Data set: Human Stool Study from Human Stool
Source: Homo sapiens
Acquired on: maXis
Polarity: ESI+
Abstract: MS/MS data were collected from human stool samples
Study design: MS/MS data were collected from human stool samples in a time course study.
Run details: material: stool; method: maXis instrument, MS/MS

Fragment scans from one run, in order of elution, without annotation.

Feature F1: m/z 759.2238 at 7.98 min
very strong | 391.107
medium | 133.083, 177.052, 177.109, 392.111
weak | 102.066, 111.069, 113.063, 124.079, 137.065, 144.073, 145.026, 146.090, 168.104, 175.095, 178.050, 188.100, 190.118, 199.089, 203.066, 210.107, 221.132, 254.147, 285.107, 286.106, 369.126, 388.099, 389.091, 393.116, 397.103, 409.113, 425.083, 437.181, 443.088, 515.280, 551.267

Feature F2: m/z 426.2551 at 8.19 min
very strong | 285.238
strong | 286.241
medium | 177.053, 255.260, 283.158, 411.285
weak | 98.986, 112.120, 118.076, 127.079, 140.076, 145.034, 148.119, 152.042, 154.093, 159.115, 162.133, 169.028, 170.102, 174.026, 177.124, 177.158, 188.051, 219.166, 223.166, 235.146, 254.249, 276.997, 287.241, 310.156, 323.097, 326.145, 343.261, 364.759, 407.089, 407.161

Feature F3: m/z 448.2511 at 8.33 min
very strong | 132.012
strong | 105.072, 107.086, 145.104, 388.232, 402.243, 403.245, 448.251
medium | 92.063, 93.074, 116.067, 117.072, 131.082, 133.015, 133.103, 135.117, 143.087, 146.028, 147.115, 151.062, 157.102, 160.043, 161.043, 183.124, 185.135, 186.066, 192.041, 246.097, 250.119, 273.164, 305.204, 313.206, 325.100, 331.219, 342.221, 389.233

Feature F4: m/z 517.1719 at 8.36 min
very strong | 517.173
medium | 133.086, 146.095, 184.074, 264.268
weak | 126.034, 131.060, 138.104, 139.037, 141.068, 147.115, 166.089, 177.112, 185.075, 203.098, 225.096, 227.081, 247.975, 256.037, 257.104, 268.178, 329.066, 331.219, 335.123, 353.261, 379.073, 413.236, 418.319, 423.220, 455.318, 466.241, 467.263, 479.916, 481.363, 515.317, 515.421

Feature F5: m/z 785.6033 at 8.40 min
very strong | 357.285
medium | 339.273, 358.288
weak | 121.104, 133.087, 147.120, 149.134, 167.108, 168.108, 178.059, 181.126, 195.139, 207.142, 215.183, 219.181, 221.158, 229.197, 243.216, 247.179, 249.187, 275.206, 285.120, 321.259, 340.277, 355.278, 357.352, 359.288, 369.137, 375.293, 376.296, 391.113, 415.287, 416.298, 437.201, 438.195, 439.206

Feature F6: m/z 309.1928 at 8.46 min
very strong | 141.071, 169.065
strong | 197.061, 227.071
medium | 115.054, 199.076
weak | 77.080, 95.048, 101.068, 101.108, 103.058, 121.100, 126.994, 131.050, 131.162, 135.119, 145.064, 147.052, 151.043, 153.068, 158.011, 159.048, 159.116, 161.057, 164.106, 170.071, 173.136, 185.061, 189.154, 200.090, 209.061, 211.140, 226.166, 271.117, 285.098, 289.234

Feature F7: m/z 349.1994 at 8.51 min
very strong | 349.199
medium | 123.045
weak | 50.972, 63.961, 91.056, 95.047, 110.073, 119.086, 130.067, 133.063, 147.080, 149.058, 161.063, 163.074, 163.149, 165.122, 175.068, 175.108, 177.094, 180.008, 191.108, 195.066, 200.957, 207.072, 219.104, 227.111, 227.201, 240.005, 246.085, 251.869, 257.158, 276.111, 278.139, 311.127, 317.183, 332.262

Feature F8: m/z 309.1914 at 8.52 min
very strong | 141.070, 169.065
strong | 227.070
medium | 131.050, 137.060, 159.043, 197.061, 199.075
weak | 103.056, 106.068, 107.080, 113.066, 115.055, 116.066, 121.068, 127.999, 132.898, 135.042, 138.089, 140.107, 143.082, 151.072, 152.104, 153.069, 157.065, 161.060, 163.114, 164.109, 165.095, 173.138, 209.056, 237.116, 241.119, 253.079, 263.083, 288.882

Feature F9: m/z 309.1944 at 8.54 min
very strong | 141.071, 169.067
strong | 227.073
medium | 131.052, 197.062, 199.077
weak | 73.934, 95.091, 103.058, 104.056, 109.064, 109.098, 112.076, 115.058, 133.972, 135.045, 138.093, 140.960, 147.044, 159.046, 160.052, 161.061, 164.105, 168.933, 178.137, 181.870, 182.885, 183.092, 187.080, 189.060, 208.122, 209.062, 226.790, 235.069, 249.159, 307.227

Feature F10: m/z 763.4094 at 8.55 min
very strong | 349.202, 437.198
strong | 438.201
medium | 124.083, 133.089, 350.208, 439.204
weak | 102.070, 115.915, 125.084, 135.078, 146.095, 155.104, 158.047, 166.092, 177.115, 178.118, 187.102, 188.102, 215.185, 221.143, 254.147, 303.126, 325.689, 328.165, 337.208, 344.211, 347.263, 355.675, 389.116, 419.763, 422.081, 435.271, 436.282, 437.260, 453.159

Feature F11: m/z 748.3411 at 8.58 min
very strong | 437.192
medium | 177.054, 438.195
weak | 102.067, 124.080, 133.084, 134.088, 145.024, 146.093, 155.070, 155.100, 168.105, 177.110, 178.061, 190.115, 199.127, 203.067, 211.057, 213.943, 221.138, 231.062, 231.160, 239.132, 254.142, 257.085, 303.120, 335.220, 381.129, 394.145, 395.219, 401.185, 435.270, 439.197, 527.298, 570.966, 625.203

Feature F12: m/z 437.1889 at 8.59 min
very strong | 437.188
strong | 299.256
medium | 177.054, 435.266
weak | 95.083, 101.009, 119.087, 133.098, 135.080, 141.959, 144.028, 147.032, 149.032, 149.132, 155.012, 167.039, 175.016, 189.162, 189.225, 192.143, 192.962, 202.043, 204.182, 212.050, 231.131, 233.148, 265.149, 268.262, 291.240, 297.152, 303.116, 321.163, 331.213, 334.141, 361.861, 375.242

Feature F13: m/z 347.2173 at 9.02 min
very strong | 347.212
medium | 97.065, 97.991, 122.106, 123.077, 131.001, 133.106, 147.115, 149.106, 149.129, 154.029, 157.066, 165.093, 166.078, 173.092, 173.144, 177.132, 178.885, 185.862, 187.091, 192.883, 192.960, 207.926, 211.057, 225.077, 252.097, 261.079, 269.196, 271.114, 276.118, 279.139, 303.181, 306.245, 313.224, 330.201, 345.261

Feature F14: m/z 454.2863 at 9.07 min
very strong | 313.268
medium | 155.010, 169.025, 187.149, 282.277, 314.270
weak | 107.047, 127.070, 135.114, 144.933, 162.140, 167.000, 173.072, 175.147, 178.995, 179.142, 188.143, 191.182, 198.028, 203.178, 209.109, 210.022, 216.058, 224.163, 283.284, 289.216, 307.835, 310.085, 312.357, 313.099, 315.274, 316.315, 318.940, 342.299, 349.080, 359.022

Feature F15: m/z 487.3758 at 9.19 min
very strong | 487.374
medium | 95.086, 124.089, 133.081, 149.094, 149.133, 157.109, 164.079, 171.122, 175.147, 192.962, 204.076, 213.160, 223.106, 224.119, 246.993, 254.145, 261.119, 305.215, 313.295, 327.061, 355.256, 420.175, 485.313
weak | 109.099, 125.059, 139.049, 139.077, 184.127, 232.941, 277.221, 284.145, 389.241, 433.699, 443.227, 449.079

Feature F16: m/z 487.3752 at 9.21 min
very strong | 487.375
medium | 121.107, 313.204
weak | 48.917, 91.878, 107.088, 119.090, 124.077, 145.107, 151.074, 155.011, 158.968, 173.130, 175.089, 183.004, 185.010, 191.097, 196.112, 205.043, 217.128, 222.138, 225.182, 225.227, 239.155, 243.150, 264.997, 271.138, 283.879, 318.947, 328.222, 336.076, 354.083, 358.048, 372.817, 393.653, 403.203

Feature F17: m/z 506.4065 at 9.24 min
very strong | 506.404
strong | 104.108
medium | 59.946, 86.069, 92.113, 105.109, 114.090, 131.087, 132.102, 133.094, 149.024, 151.067, 152.078, 165.090, 167.072, 171.114, 177.111, 213.137, 224.164, 227.101, 229.121, 229.167, 233.079, 236.068, 251.169, 269.049, 283.064, 295.009, 301.290, 309.163, 382.195, 386.290, 408.032, 414.199, 498.322, 504.344

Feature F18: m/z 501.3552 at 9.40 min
very strong | 501.354
medium | 95.061, 192.085, 305.212, 407.185, 479.254, 485.323, 499.365
weak | 97.089, 108.096, 117.064, 123.119, 160.950, 166.104, 168.114, 175.042, 180.950, 197.100, 202.014, 211.148, 228.199, 242.240, 251.099, 265.208, 292.128, 299.237, 306.150, 331.197, 334.239, 336.686, 337.269, 338.278, 356.080, 381.981, 385.364, 412.194

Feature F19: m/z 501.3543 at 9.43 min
very strong | 501.352
medium | 107.090, 109.100, 119.049, 126.092, 137.877, 145.092, 155.006, 175.084, 175.148, 177.109, 177.161, 196.078, 198.976, 200.171, 201.057, 202.172, 203.174, 219.133, 233.229, 250.064, 253.144, 263.130, 270.972, 285.224, 310.274, 313.279, 325.147, 331.298, 389.225, 408.187, 449.251, 485.299, 499.336, 499.373, 499.424

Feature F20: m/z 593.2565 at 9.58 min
very strong | 299.137
strong | 180.101, 300.135, 308.125, 593.254
medium | 120.085, 164.114, 177.110, 229.086, 245.189, 286.145, 301.145, 302.159, 326.125, 575.143, 591.404
weak | 102.070, 111.072, 126.096, 136.036, 138.068, 146.090, 156.101, 160.052, 188.104, 213.104, 227.180, 243.205, 272.150, 279.821, 284.106, 287.224, 306.159, 319.141, 429.287, 574.828

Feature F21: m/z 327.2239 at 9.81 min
very strong | 327.222
medium | 95.083, 107.084, 123.117, 147.112, 151.140
weak | 76.929, 105.076, 107.020, 108.094, 109.106, 115.111, 129.101, 131.092, 135.111, 138.099, 147.075, 149.132, 151.111, 153.121, 165.168, 167.092, 176.147, 177.168, 179.139, 184.105, 187.108, 205.139, 209.095, 209.182, 211.057, 220.978, 279.169, 289.246, 308.263, 325.205

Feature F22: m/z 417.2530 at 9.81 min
very strong | 417.257
medium | 97.103, 107.083, 109.099, 111.080, 123.115, 135.113, 147.113, 149.024, 161.097, 161.132, 163.145, 169.123, 177.091, 189.158, 200.168, 201.160, 215.182, 221.205, 224.032, 231.160, 245.220, 256.205, 263.196, 293.083, 297.296, 301.240, 305.204, 313.203, 323.272, 341.282, 343.294, 346.219, 357.228, 359.287, 415.238

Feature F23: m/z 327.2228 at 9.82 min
very strong | 327.223
medium | 95.084, 109.101, 177.162
weak | 95.886, 102.107, 107.081, 110.108, 113.096, 118.003, 120.087, 124.117, 130.986, 133.097, 135.116, 145.109, 147.117, 149.130, 150.976, 151.153, 160.971, 167.137, 169.101, 179.167, 181.104, 201.158, 204.868, 207.165, 213.129, 215.178, 215.866, 237.148, 254.276, 266.220, 302.064, 325.164

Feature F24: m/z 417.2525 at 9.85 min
very strong | 417.251
medium | 105.068, 120.085, 123.113, 125.023, 130.071, 133.026, 138.060, 141.088, 147.113, 151.109, 159.112, 163.147, 164.988, 165.088, 175.109, 175.143, 187.145, 199.111, 215.170, 231.211, 240.052, 245.220, 246.226, 258.960, 305.202, 315.224, 323.268, 341.275, 346.208, 350.383, 357.234, 358.260, 369.192, 377.194, 415.293

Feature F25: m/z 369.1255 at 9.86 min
very strong | 177.052
strong | 145.026
medium | 117.033, 151.072, 161.059, 178.057, 253.083, 285.109, 286.108, 326.212, 327.226, 328.222
weak | 116.061, 130.107, 134.064, 135.083, 138.995, 143.048, 144.026, 146.032, 151.017, 166.073, 181.115, 190.165, 200.130, 213.057, 219.063, 222.063, 271.336, 274.054, 289.244, 311.072, 320.060, 321.285, 324.319, 325.133

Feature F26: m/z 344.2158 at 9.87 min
very strong | 135.042
medium | 112.074, 154.117, 344.215
weak | 105.032, 107.047, 113.081, 115.051, 117.068, 119.079, 121.063, 127.101, 130.058, 136.046, 141.122, 142.998, 145.061, 145.101, 149.058, 153.052, 154.148, 159.103, 160.044, 164.104, 173.135, 177.098, 191.135, 203.015, 213.080, 222.180, 240.222, 241.118, 258.145, 272.087, 303.175, 327.173

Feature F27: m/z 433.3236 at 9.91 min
very strong | 271.201
strong | 253.189
medium | 125.097, 137.060, 145.103, 147.116, 149.133, 161.129, 162.137, 165.094, 173.128, 175.150, 186.139, 187.143, 189.093, 189.156, 201.165, 254.197, 255.209, 272.202, 273.216, 275.155, 289.207, 293.160, 318.294, 322.171, 336.841, 337.283, 353.191, 371.830, 433.324
weak | 149.099, 163.109, 184.112, 264.974, 276.156

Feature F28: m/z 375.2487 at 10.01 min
very strong | 375.248
medium | 121.104, 135.117, 313.199
weak | 91.059, 95.088, 108.089, 109.101, 119.885, 133.103, 137.133, 147.117, 149.127, 157.101, 159.078, 162.129, 162.975, 164.111, 181.134, 183.036, 183.116, 185.130, 205.954, 227.200, 241.074, 245.068, 245.167, 257.233, 261.025, 265.009, 301.257, 317.209, 320.244, 323.279, 353.114, 357.302

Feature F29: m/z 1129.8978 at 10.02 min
very strong | 359.293
medium | 209.153, 341.281, 360.296
weak | 135.116, 137.129, 149.132, 155.070, 156.075, 163.148, 169.121, 177.163, 181.120, 191.178, 195.138, 205.162, 213.111, 217.193, 223.168, 231.208, 235.168, 249.182, 257.227, 259.204, 263.200, 289.216, 303.234, 323.269, 342.291, 357.275, 360.356, 361.306, 377.303, 699.579, 736.607, 753.595

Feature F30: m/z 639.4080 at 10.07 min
very strong | 363.215, 639.409
medium | 133.086, 327.233, 364.220
weak | 123.132, 144.077, 145.100, 146.094, 155.071, 155.103, 166.094, 168.109, 177.114, 189.159, 192.109, 199.091, 205.194, 209.162, 210.114, 271.722, 287.148, 307.256, 319.227, 328.226, 331.172, 341.202, 343.228, 344.231, 359.151, 359.222, 365.149, 390.258, 507.297, 515.367, 523.249

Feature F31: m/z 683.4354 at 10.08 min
very strong | 683.433
medium | 144.077
weak | 100.053, 111.076, 124.085, 126.090, 133.086, 146.098, 163.104, 165.068, 166.089, 168.103, 185.083, 187.101, 188.105, 191.127, 232.124, 289.163, 305.249, 306.251, 307.272, 341.317, 343.208, 348.162, 353.276, 363.215, 371.445, 375.260, 377.129, 377.275, 393.197, 434.250, 466.508, 535.262, 618.563, 634.865

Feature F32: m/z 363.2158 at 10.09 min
very strong | 363.216
medium | 105.071
weak | 90.859, 91.058, 97.070, 121.066, 126.006, 133.108, 134.959, 135.114, 135.140, 137.095, 142.968, 143.115, 145.103, 154.008, 164.148, 175.166, 177.137, 178.131, 181.944, 197.157, 202.049, 208.178, 210.046, 225.085, 225.124, 250.194, 253.079, 265.180, 269.227, 290.093, 294.319, 297.075, 343.287, 360.306

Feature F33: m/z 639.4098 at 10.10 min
very strong | 363.216
strong | 639.410
weak | 102.068, 123.117, 133.085, 136.089, 137.057, 141.089, 144.077, 146.096, 155.072, 155.098, 159.087, 172.845, 175.084, 233.072, 257.231, 297.065, 301.146, 314.837, 319.220, 323.194, 327.229, 335.121, 339.171, 341.211, 353.198, 359.260, 361.263, 364.219, 365.139, 387.246, 413.164, 423.213, 500.353, 523.284

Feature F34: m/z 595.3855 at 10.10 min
very strong | 595.383
strong | 319.226
medium | 133.085, 301.145, 320.225
weak | 102.071, 113.079, 124.078, 131.058, 145.064, 158.070, 159.044, 168.109, 171.117, 177.114, 190.118, 205.081, 211.041, 221.245, 232.131, 247.938, 254.139, 277.092, 279.227, 287.095, 287.216, 293.196, 299.138, 317.212, 318.168, 321.241, 357.192, 391.205, 409.037, 530.147, 537.293

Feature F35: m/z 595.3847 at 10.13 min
very strong | 595.386
strong | 319.224
medium | 124.082, 301.142, 320.228
weak | 46.925, 105.051, 119.864, 126.064, 131.058, 133.087, 139.062, 142.057, 159.065, 160.054, 163.039, 166.091, 177.114, 182.898, 191.769, 199.100, 227.071, 237.093, 279.233, 286.146, 297.243, 302.148, 313.221, 317.209, 327.048, 331.176, 343.068, 353.199, 510.281, 551.192, 593.351

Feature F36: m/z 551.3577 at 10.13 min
very strong | 551.359
medium | 257.165
weak | 121.108, 124.079, 135.103, 135.151, 142.057, 145.031, 146.089, 155.074, 155.103, 156.078, 167.090, 177.119, 197.145, 258.231, 268.232, 273.182, 309.121, 325.142, 359.293, 370.677, 379.714, 383.278, 411.365, 413.225, 421.233, 433.256, 448.282, 465.240, 481.260, 507.243, 507.273, 525.293, 547.888, 549.319

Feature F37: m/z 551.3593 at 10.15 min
very strong | 551.359
medium | 509.262, 525.291
weak | 62.999, 133.101, 149.097, 156.078, 162.047, 167.040, 177.130, 185.012, 200.116, 204.146, 207.051, 213.130, 237.081, 258.172, 296.163, 335.158, 341.311, 352.734, 353.206, 359.294, 361.807, 379.188, 410.258, 413.215, 436.217, 451.203, 452.218, 466.231, 481.262, 481.295, 510.267, 524.248, 526.287

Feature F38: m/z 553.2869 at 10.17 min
very strong | 553.288
strong | 551.362
weak | 117.100, 123.083, 124.088, 177.116, 178.112, 186.092, 236.137, 255.976, 275.206, 277.214, 287.195, 301.144, 311.172, 381.214, 409.243, 413.217, 421.196, 431.226, 433.227, 450.239, 453.268, 465.233, 466.242, 479.244, 481.274, 508.261, 509.263, 510.257, 511.265, 525.299, 526.289, 527.294, 535.277, 551.273

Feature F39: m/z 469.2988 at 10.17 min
very strong | 155.013
strong | 98.987
medium | 173.026
weak | 92.902, 109.102, 111.117, 119.093, 124.084, 125.002, 135.113, 147.115, 149.103, 151.078, 153.123, 156.012, 160.082, 161.130, 182.058, 205.114, 214.002, 221.026, 223.976, 224.226, 229.055, 239.109, 265.224, 293.113, 322.276, 340.233, 343.283, 349.234, 383.303, 395.269, 397.218, 411.210, 450.205

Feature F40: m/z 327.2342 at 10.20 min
very strong | 327.233
medium | 93.072, 105.079, 131.093, 132.039, 137.108, 147.096, 149.024, 151.076, 173.014, 186.226, 193.102, 196.025, 225.162, 229.122, 234.174, 253.202, 257.142, 268.143, 269.244, 290.269, 294.238, 295.149, 298.166, 325.220
weak | 107.089, 135.111, 137.126, 161.141, 172.043, 172.127, 191.083, 225.060, 225.090, 253.072, 281.251
